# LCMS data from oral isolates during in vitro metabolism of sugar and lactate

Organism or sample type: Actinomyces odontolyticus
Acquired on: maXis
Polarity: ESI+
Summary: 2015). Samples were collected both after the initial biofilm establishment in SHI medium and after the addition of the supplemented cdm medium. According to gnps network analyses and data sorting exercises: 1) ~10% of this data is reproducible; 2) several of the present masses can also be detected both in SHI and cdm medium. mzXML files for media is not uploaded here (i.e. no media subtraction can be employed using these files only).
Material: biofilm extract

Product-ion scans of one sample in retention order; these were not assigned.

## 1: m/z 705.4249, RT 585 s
#1 (705.427,48.44%)
#2 (661.386,23.50%)
#3 (639.388,18.95%)
#4 (408.881,22.78%)
#5 (406.892,31.42%)
#6 (388.286,31.42%)
#7 (367.137,19.42%)
#8 (365.136,100.00%)
#9 (184.072,23.99%)
#10 (180.072,20.39%)

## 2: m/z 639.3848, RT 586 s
#1 (639.381,81.15%)
#2 (473.295,4.51%)
#3 (366.156,5.21%)
#4 (342.209,22.22%)
#5 (341.208,100.00%)
#6 (340.944,8.19%)
#7 (340.197,5.97%)
#8 (337.269,7.68%)
#9 (337.103,9.40%)
#10 (323.196,10.16%)

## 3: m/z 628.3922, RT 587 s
#1 (595.861,9.78%)
#2 (341.209,16.94%)
#3 (328.233,33.98%)
#4 (327.228,100.00%)
#5 (326.966,11.09%)
#6 (325.974,12.05%)
#7 (325.212,24.28%)
#8 (324.970,43.75%)
#9 (323.975,23.32%)
#10 (322.973,55.37%)

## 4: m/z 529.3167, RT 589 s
#1 (529.313,100.00%)
#2 (526.941,19.63%)
#3 (526.582,15.98%)
#4 (507.287,14.61%)
#5 (503.239,13.70%)
#6 (340.102,13.01%)
#7 (250.859,14.38%)
#8 (243.155,13.24%)
#9 (177.112,14.16%)
#10 (149.072,15.76%)

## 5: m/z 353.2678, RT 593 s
#1 (353.266,100.00%)
#2 (351.263,11.45%)
#3 (346.951,10.20%)
#4 (336.322,23.25%)
#5 (331.962,10.38%)
#6 (320.992,13.77%)
#7 (319.101,10.91%)
#8 (226.216,10.02%)
#9 (207.066,12.52%)
#10 (125.993,11.09%)

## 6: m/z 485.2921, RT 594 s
#1 (485.291,100.00%)
#2 (482.273,7.33%)
#3 (479.101,7.57%)
#4 (401.260,7.81%)
#5 (371.250,7.57%)
#6 (274.918,9.25%)
#7 (246.119,7.69%)
#8 (225.128,8.05%)
#9 (222.226,7.81%)
#10 (189.133,7.93%)

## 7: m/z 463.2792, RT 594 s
#1 (463.277,100.00%)
#2 (453.812,13.50%)
#3 (443.980,12.16%)
#4 (419.147,11.60%)
#5 (409.216,12.55%)
#6 (359.186,11.79%)
#7 (310.037,11.60%)
#8 (279.108,12.73%)
#9 (178.107,12.73%)
#10 (175.951,11.22%)

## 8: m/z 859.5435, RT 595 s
#1 (859.536,100.00%)
#2 (820.492,11.85%)
#3 (812.848,10.64%)
#4 (622.022,16.47%)
#5 (555.482,10.64%)
#6 (554.431,10.44%)
#7 (353.218,11.44%)
#8 (290.056,12.85%)
#9 (172.113,15.06%)
#10 (135.000,13.26%)

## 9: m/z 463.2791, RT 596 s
#1 (463.277,100.00%)
#2 (460.769,12.00%)
#3 (460.263,8.14%)
#4 (448.293,8.94%)
#5 (425.109,9.06%)
#6 (389.213,8.14%)
#7 (367.212,8.40%)
#8 (269.200,8.40%)
#9 (168.059,8.53%)
#10 (135.013,8.26%)

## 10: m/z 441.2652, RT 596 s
#1 (441.263,100.00%)
#2 (438.758,10.74%)
#3 (417.169,12.60%)
#4 (272.147,12.78%)
#5 (167.106,13.51%)
#6 (155.062,12.22%)
#7 (146.083,13.51%)
#8 (134.997,12.04%)
#9 (121.063,10.93%)
#10 (116.053,11.48%)

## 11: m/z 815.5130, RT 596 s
#1 (815.510,100.00%)
#2 (813.688,14.87%)
#3 (813.490,11.95%)
#4 (641.389,10.35%)
#5 (637.705,9.19%)
#6 (594.139,10.21%)
#7 (306.261,10.35%)
#8 (185.068,9.91%)
#9 (184.075,28.86%)
#10 (124.999,10.06%)

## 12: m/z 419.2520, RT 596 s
#1 (419.254,100.00%)
#2 (373.254,16.71%)
#3 (358.983,14.83%)
#4 (352.960,14.83%)
#5 (335.996,19.77%)
#6 (328.732,16.47%)
#7 (305.074,13.42%)
#8 (284.285,13.17%)
#9 (165.097,15.53%)
#10 (155.067,15.06%)

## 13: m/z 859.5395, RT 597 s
#1 (859.534,100.00%)
#2 (795.859,11.44%)
#3 (776.885,13.01%)
#4 (613.159,11.05%)
#5 (591.924,11.44%)
#6 (554.458,11.05%)
#7 (553.453,14.99%)
#8 (538.904,11.64%)
#9 (459.251,12.23%)
#10 (165.927,10.46%)

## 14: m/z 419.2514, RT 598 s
#1 (419.251,100.00%)
#2 (416.243,10.78%)
#3 (407.101,10.16%)
#4 (391.076,10.63%)
#5 (371.741,10.16%)
#6 (371.162,10.16%)
#7 (360.251,10.31%)
#8 (341.207,13.12%)
#9 (163.017,9.22%)
#10 (111.042,10.16%)

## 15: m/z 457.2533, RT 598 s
#1 (457.256,100.00%)
#2 (454.262,12.48%)
#3 (434.873,12.68%)
#4 (434.255,15.14%)
#5 (311.047,12.88%)
#6 (285.134,29.66%)
#7 (236.158,15.75%)
#8 (221.184,13.50%)
#9 (150.096,14.93%)
#10 (114.091,12.48%)

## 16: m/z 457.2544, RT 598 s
#1 (457.250,100.00%)
#2 (374.948,8.42%)
#3 (289.124,7.72%)
#4 (286.140,7.72%)
#5 (285.139,19.18%)
#6 (236.161,22.80%)
#7 (221.175,16.96%)
#8 (192.987,8.18%)
#9 (178.119,10.53%)
#10 (136.071,7.84%)

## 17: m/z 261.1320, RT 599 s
#1 (261.131,100.00%)
#2 (259.280,22.27%)
#3 (236.918,11.72%)
#4 (230.919,10.94%)
#5 (223.102,11.33%)
#6 (222.185,11.91%)
#7 (218.133,12.50%)
#8 (203.136,12.89%)
#9 (172.118,11.91%)
#10 (144.910,11.52%)

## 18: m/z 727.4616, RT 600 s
#1 (727.458,100.00%)
#2 (725.205,2.06%)
#3 (698.529,2.51%)
#4 (652.704,2.13%)
#5 (641.351,5.30%)
#6 (600.667,2.27%)
#7 (408.279,2.24%)
#8 (325.935,2.24%)
#9 (267.114,2.20%)
#10 (253.184,2.41%)

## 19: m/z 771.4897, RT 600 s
#1 (771.484,100.00%)
#2 (727.441,3.98%)
#3 (708.903,4.10%)
#4 (692.032,6.63%)
#5 (658.686,3.66%)
#6 (597.126,3.60%)
#7 (592.985,3.66%)
#8 (592.123,4.74%)
#9 (449.980,3.60%)
#10 (200.969,3.73%)

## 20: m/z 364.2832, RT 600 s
#1 (364.281,100.00%)
#2 (344.010,17.29%)
#3 (343.221,14.01%)
#4 (328.072,14.95%)
#5 (327.237,20.32%)
#6 (326.220,24.06%)
#7 (325.212,37.38%)
#8 (322.134,14.26%)
#9 (232.810,14.95%)
#10 (167.991,31.30%)

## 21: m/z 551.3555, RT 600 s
#1 (551.352,100.00%)
#2 (493.036,11.06%)
#3 (397.732,10.41%)
#4 (347.022,9.27%)
#5 (328.229,9.92%)
#6 (297.200,12.03%)
#7 (290.982,11.38%)
#8 (243.112,10.24%)
#9 (210.073,9.75%)
#10 (175.092,9.43%)

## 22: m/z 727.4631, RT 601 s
#1 (727.459,100.00%)
#2 (614.826,2.38%)
#3 (560.178,1.86%)
#4 (512.919,1.92%)
#5 (423.264,2.04%)
#6 (376.206,2.35%)
#7 (353.252,2.10%)
#8 (266.978,1.95%)
#9 (238.010,2.10%)
#10 (131.072,1.89%)

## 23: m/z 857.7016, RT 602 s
#1 (681.809,10.64%)
#2 (658.196,9.19%)
#3 (642.342,9.04%)
#4 (553.462,11.81%)
#5 (329.239,11.66%)
#6 (328.233,25.51%)
#7 (327.230,100.00%)
#8 (325.210,13.71%)
#9 (245.227,10.64%)
#10 (239.159,8.89%)

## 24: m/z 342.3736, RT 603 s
#1 (342.370,100.00%)
#2 (333.720,5.73%)
#3 (322.241,6.95%)
#4 (264.267,8.86%)
#5 (230.284,6.08%)
#6 (230.241,6.95%)
#7 (186.922,5.82%)
#8 (174.187,8.16%)
#9 (157.016,5.47%)
#10 (156.174,13.11%)

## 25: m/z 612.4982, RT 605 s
#1 (557.162,23.94%)
#2 (554.455,5.62%)
#3 (518.369,6.22%)
#4 (328.234,28.78%)
#5 (327.229,100.00%)
#6 (326.214,5.88%)
#7 (325.213,14.99%)
#8 (309.259,8.01%)
#9 (308.256,6.90%)
#10 (164.114,5.54%)

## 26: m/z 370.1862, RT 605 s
#1 (370.185,23.71%)
#2 (351.962,12.22%)
#3 (338.997,24.63%)
#4 (328.233,17.97%)
#5 (327.229,100.00%)
#6 (290.042,11.85%)
#7 (251.073,12.04%)
#8 (190.128,12.22%)
#9 (165.090,22.22%)
#10 (115.086,13.71%)

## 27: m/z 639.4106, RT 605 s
#1 (639.406,100.00%)
#2 (553.298,1.75%)
#3 (391.190,1.79%)
#4 (339.193,1.79%)
#5 (337.107,1.62%)
#6 (328.225,4.08%)
#7 (327.231,2.29%)
#8 (325.224,1.86%)
#9 (287.145,1.97%)
#10 (155.067,1.69%)

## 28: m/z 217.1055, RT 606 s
#1 (217.106,100.00%)
#2 (206.105,13.77%)
#3 (193.147,12.26%)
#4 (168.093,13.77%)
#5 (165.008,11.40%)
#6 (161.092,12.26%)
#7 (159.015,13.12%)
#8 (150.897,11.83%)
#9 (131.003,15.27%)
#10 (121.100,12.26%)

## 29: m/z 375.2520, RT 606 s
#1 (375.252,100.00%)
#2 (357.251,14.12%)
#3 (293.864,15.53%)
#4 (272.071,13.17%)
#5 (270.914,13.17%)
#6 (259.160,13.65%)
#7 (200.022,14.36%)
#8 (173.896,13.65%)
#9 (172.113,13.17%)
#10 (127.038,14.12%)

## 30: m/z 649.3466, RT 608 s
#1 (347.100,6.05%)
#2 (346.107,9.28%)
#3 (345.106,41.33%)
#4 (329.240,9.95%)
#5 (328.232,17.87%)
#6 (327.230,100.00%)
#7 (326.214,5.26%)
#8 (325.215,25.59%)
#9 (157.140,5.63%)
#10 (156.138,7.50%)

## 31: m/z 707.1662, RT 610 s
#1 (707.160,100.00%)
#2 (581.114,17.38%)
#3 (403.057,18.98%)
#4 (388.153,17.11%)
#5 (387.042,16.04%)
#6 (384.262,17.92%)
#7 (383.665,17.11%)
#8 (327.932,16.58%)
#9 (184.078,31.01%)
#10 (156.138,81.54%)

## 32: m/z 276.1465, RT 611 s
#1 (276.145,65.19%)
#2 (204.088,7.68%)
#3 (196.963,4.28%)
#4 (191.139,4.67%)
#5 (173.120,7.13%)
#6 (172.115,100.00%)
#7 (171.109,4.43%)
#8 (149.132,5.38%)
#9 (117.052,4.59%)
#10 (116.052,12.99%)

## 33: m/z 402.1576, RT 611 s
#1 (402.157,100.00%)
#2 (345.105,20.42%)
#3 (235.171,29.20%)
#4 (175.151,15.65%)
#5 (167.993,50.54%)
#6 (157.099,15.65%)
#7 (149.129,16.85%)
#8 (131.085,15.80%)
#9 (119.086,21.17%)
#10 (105.068,21.91%)

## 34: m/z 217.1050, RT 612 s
#1 (217.104,100.00%)
#2 (215.133,12.09%)
#3 (214.122,10.46%)
#4 (205.101,8.33%)
#5 (199.049,10.30%)
#6 (191.097,9.31%)
#7 (176.969,10.46%)
#8 (175.991,9.48%)
#9 (166.006,8.50%)
#10 (145.099,8.01%)

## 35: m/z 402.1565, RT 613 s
#1 (402.153,100.00%)
#2 (236.181,13.93%)
#3 (235.167,50.15%)
#4 (217.159,30.59%)
#5 (175.111,13.06%)
#6 (167.993,52.88%)
#7 (159.114,16.66%)
#8 (134.103,13.31%)
#9 (133.100,17.91%)
#10 (119.086,17.79%)

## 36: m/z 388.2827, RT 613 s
#1 (355.220,38.19%)
#2 (347.101,48.75%)
#3 (346.104,54.79%)
#4 (345.108,100.00%)
#5 (327.229,48.75%)
#6 (324.313,32.67%)
#7 (304.876,31.17%)
#8 (282.289,35.69%)
#9 (269.177,36.19%)
#10 (242.907,37.70%)

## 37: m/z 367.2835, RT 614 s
#1 (367.282,100.00%)
#2 (365.136,26.76%)
#3 (350.268,15.94%)
#4 (349.271,14.61%)
#5 (329.245,12.52%)
#6 (328.232,34.55%)
#7 (327.227,74.56%)
#8 (325.209,26.56%)
#9 (321.282,12.90%)
#10 (269.994,12.15%)

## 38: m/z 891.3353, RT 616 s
#1 (820.436,8.21%)
#2 (624.035,8.97%)
#3 (623.025,16.71%)
#4 (622.026,100.00%)
#5 (617.153,8.06%)
#6 (616.184,8.21%)
#7 (315.005,9.12%)
#8 (284.313,8.36%)
#9 (271.319,44.07%)
#10 (270.315,47.27%)

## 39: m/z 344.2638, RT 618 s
#1 (344.261,100.00%)
#2 (342.272,29.20%)
#3 (327.234,25.39%)
#4 (312.235,21.33%)
#5 (298.250,16.75%)
#6 (215.171,16.49%)
#7 (163.075,17.26%)
#8 (159.118,29.96%)
#9 (109.103,17.52%)
#10 (105.034,31.47%)

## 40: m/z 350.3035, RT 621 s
#1 (350.300,100.00%)
#2 (348.250,12.63%)
#3 (341.240,10.38%)
#4 (331.158,13.15%)
#5 (304.233,11.24%)
#6 (259.201,10.03%)
#7 (246.994,9.86%)
#8 (205.038,10.90%)
#9 (184.071,10.03%)
#10 (169.103,12.63%)

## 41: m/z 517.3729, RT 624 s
#1 (517.371,100.00%)
#2 (487.449,14.18%)
#3 (471.189,14.18%)
#4 (428.929,15.32%)
#5 (415.176,13.73%)
#6 (407.913,17.57%)
#7 (388.855,12.39%)
#8 (327.238,15.54%)
#9 (310.977,14.64%)
#10 (254.113,15.99%)

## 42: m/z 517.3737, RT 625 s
#1 (517.371,100.00%)
#2 (515.370,12.96%)
#3 (480.544,12.10%)
#4 (331.216,14.04%)
#5 (301.066,11.66%)
#6 (295.152,12.31%)
#7 (293.196,11.66%)
#8 (278.945,14.47%)
#9 (145.104,12.96%)
#10 (118.062,15.12%)

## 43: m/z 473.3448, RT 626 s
#1 (473.343,100.00%)
#2 (461.079,12.18%)
#3 (456.288,14.28%)
#4 (426.805,14.92%)
#5 (270.986,11.13%)
#6 (268.971,13.44%)
#7 (242.061,11.13%)
#8 (203.136,11.55%)
#9 (185.085,11.77%)
#10 (107.052,14.92%)

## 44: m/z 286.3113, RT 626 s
#1 (286.310,100.00%)
#2 (270.231,8.98%)
#3 (269.231,7.92%)
#4 (249.983,7.70%)
#5 (191.141,6.95%)
#6 (177.070,7.28%)
#7 (161.129,7.49%)
#8 (129.070,6.84%)
#9 (105.071,7.28%)
#10 (95.086,7.38%)

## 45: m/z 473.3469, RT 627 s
#1 (473.343,100.00%)
#2 (450.106,11.07%)
#3 (432.692,8.64%)
#4 (421.477,9.04%)
#5 (406.194,8.64%)
#6 (405.849,8.91%)
#7 (306.019,8.64%)
#8 (236.964,14.71%)
#9 (191.991,10.53%)
#10 (167.072,8.64%)

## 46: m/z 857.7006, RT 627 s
#1 (756.896,8.34%)
#2 (659.156,8.22%)
#3 (554.463,8.47%)
#4 (553.453,24.39%)
#5 (433.185,7.45%)
#6 (328.235,32.23%)
#7 (327.230,100.00%)
#8 (327.147,9.63%)
#9 (323.199,8.09%)
#10 (95.087,7.83%)

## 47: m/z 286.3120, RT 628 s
#1 (286.310,100.00%)
#2 (284.198,7.18%)
#3 (270.229,9.45%)
#4 (260.253,6.88%)
#5 (241.273,23.51%)
#6 (240.238,6.98%)
#7 (187.173,6.67%)
#8 (171.117,6.37%)
#9 (159.120,10.47%)
#10 (117.095,6.47%)

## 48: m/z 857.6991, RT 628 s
#1 (555.460,17.93%)
#2 (554.465,14.39%)
#3 (553.463,15.19%)
#4 (329.243,13.35%)
#5 (328.232,21.86%)
#6 (327.226,100.00%)
#7 (324.259,8.37%)
#8 (304.942,8.37%)
#9 (301.909,7.98%)
#10 (238.089,8.90%)

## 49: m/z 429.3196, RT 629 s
#1 (429.317,100.00%)
#2 (426.760,12.36%)
#3 (426.312,15.21%)
#4 (407.208,16.74%)
#5 (391.084,15.01%)
#6 (387.205,14.45%)
#7 (312.296,13.68%)
#8 (311.291,17.87%)
#9 (207.078,11.41%)
#10 (147.120,12.16%)

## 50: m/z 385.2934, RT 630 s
#1 (385.291,100.00%)
#2 (383.307,5.29%)
#3 (349.376,5.14%)
#4 (343.220,7.86%)
#5 (343.092,5.43%)
#6 (328.232,10.50%)
#7 (327.227,21.88%)
#8 (325.213,6.32%)
#9 (283.283,5.21%)
#10 (181.032,4.63%)

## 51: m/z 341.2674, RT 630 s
#1 (341.263,100.00%)
#2 (339.298,12.71%)
#3 (327.237,11.42%)
#4 (299.162,9.58%)
#5 (298.247,9.76%)
#6 (297.928,10.50%)
#7 (284.067,9.76%)
#8 (240.268,16.39%)
#9 (235.138,9.76%)
#10 (163.071,11.24%)

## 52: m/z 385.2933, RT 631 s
#1 (385.291,100.00%)
#2 (381.870,4.74%)
#3 (372.778,4.90%)
#4 (361.018,6.19%)
#5 (357.180,4.82%)
#6 (327.227,26.98%)
#7 (325.214,5.78%)
#8 (269.187,4.98%)
#9 (265.919,5.38%)
#10 (131.067,6.02%)

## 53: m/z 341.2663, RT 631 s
#1 (341.264,100.00%)
#2 (339.280,16.17%)
#3 (339.229,21.03%)
#4 (339.193,10.99%)
#5 (330.763,10.05%)
#6 (299.194,12.24%)
#7 (272.078,10.52%)
#8 (187.148,8.95%)
#9 (172.999,9.11%)
#10 (163.077,8.95%)

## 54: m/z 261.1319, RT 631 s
#1 (261.130,100.00%)
#2 (259.278,8.76%)
#3 (259.083,6.77%)
#4 (256.957,8.76%)
#5 (238.062,8.92%)
#6 (232.169,12.07%)
#7 (181.097,8.59%)
#8 (164.987,8.59%)
#9 (159.075,7.28%)
#10 (134.944,8.92%)

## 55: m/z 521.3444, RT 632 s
#1 (521.343,100.00%)
#2 (497.749,11.19%)
#3 (488.165,9.95%)
#4 (477.473,10.13%)
#5 (462.558,11.36%)
#6 (453.198,10.66%)
#7 (417.653,11.19%)
#8 (278.152,10.48%)
#9 (171.062,11.01%)
#10 (140.986,10.13%)

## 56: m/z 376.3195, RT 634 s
#1 (376.319,100.00%)
#2 (355.218,11.64%)
#3 (336.208,10.65%)
#4 (320.009,13.01%)
#5 (316.225,12.03%)
#6 (263.914,12.62%)
#7 (258.888,13.01%)
#8 (216.985,11.05%)
#9 (98.974,12.23%)
#10 (97.122,12.82%)

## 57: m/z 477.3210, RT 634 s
#1 (477.314,100.00%)
#2 (475.322,17.50%)
#3 (439.126,23.63%)
#4 (434.823,13.56%)
#5 (311.184,13.34%)
#6 (293.943,14.22%)
#7 (210.055,12.92%)
#8 (186.085,14.00%)
#9 (173.078,24.95%)
#10 (149.057,13.13%)

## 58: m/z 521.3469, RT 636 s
#1 (521.344,100.00%)
#2 (519.294,12.85%)
#3 (491.319,12.63%)
#4 (490.970,17.77%)
#5 (332.895,13.06%)
#6 (322.902,11.78%)
#7 (258.046,15.84%)
#8 (174.944,11.57%)
#9 (173.128,13.06%)
#10 (150.065,15.64%)

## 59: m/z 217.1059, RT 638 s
#1 (217.104,100.00%)
#2 (215.125,12.96%)
#3 (205.928,13.62%)
#4 (200.059,12.08%)
#5 (188.102,20.43%)
#6 (175.105,13.62%)
#7 (173.031,9.67%)
#8 (165.904,10.33%)
#9 (163.147,16.04%)
#10 (156.979,14.72%)

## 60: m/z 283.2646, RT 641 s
#1 (283.267,100.00%)
#2 (253.118,33.49%)
#3 (227.142,26.60%)
#4 (208.208,24.63%)
#5 (202.133,26.10%)
#6 (197.135,35.95%)
#7 (193.097,26.60%)
#8 (169.111,28.57%)
#9 (159.110,29.55%)
#10 (96.985,25.12%)
